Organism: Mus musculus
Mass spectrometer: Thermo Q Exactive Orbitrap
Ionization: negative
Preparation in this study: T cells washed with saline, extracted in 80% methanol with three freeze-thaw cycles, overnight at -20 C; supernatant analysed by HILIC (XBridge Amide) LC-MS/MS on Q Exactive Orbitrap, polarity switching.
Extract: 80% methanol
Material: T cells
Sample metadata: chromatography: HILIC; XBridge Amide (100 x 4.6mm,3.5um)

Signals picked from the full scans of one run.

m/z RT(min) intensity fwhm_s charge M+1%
87.0454 16.67 3.0e4 153 - -
267.2328 16.67 2.7e4 46 - -
158.0611 16.67 2.5e4 10 - -
112.9856 16.70 2.2e5 467 - -
180.0415 16.70 2.3e4 10 - -
89.0144 16.73 8.8e4 32 - -
130.1045 16.73 6.1e4 42 - -
293.0283 16.73 6.0e4 37 - -
112.0040 16.73 3.9e4 31 - -
131.0349 16.76 2.2e5 20 - -
89.0469 16.78 2.2e5 56 - -
89.0437 16.78 3.3e4 27 - -
169.9918 16.78 2.3e4 27 - -
88.9364 16.81 2.9e5 15 - -
129.9308 16.81 1.7e5 32 - -
127.0014 16.81 7.1e4 27 - -
220.0825 16.81 6.5e4 231 - -
129.0508 16.81 5.1e4 97 - -
131.0662 16.81 4.6e4 37 - -
130.0689 16.81 4.2e4 12 - -
69.0095 16.81 2.7e4 17 - -
130.9134 16.81 2.4e4 48 - -
116.0679 16.84 1.1e5 54 - -
119.0308 16.84 7.2e4 48 - -
142.0873 16.84 5.2e4 44 - -
128.0305 16.84 4.4e4 107 - -
174.9924 16.84 3.5e4 61 - -
99.0451 16.84 3.4e4 165 - -
156.9839 16.84 3.3e4 39 - -
149.0244 16.84 3.2e4 244 - -
173.0045 16.84 3.1e4 172 - -
180.0377 16.84 2.5e4 77 - -
234.1078 16.84 2.3e4 17 - -
130.0512 16.87 3.3e5 15 - -
180.0666 16.87 6.2e4 129 - -
146.0459 16.87 5.3e4 192 - -
118.0410 16.87 2.6e4 49 - -
201.0881 16.87 2.4e4 17 - -
131.0821 16.90 1.5e5 19 - -
89.0152 16.90 1.1e5 29 - -
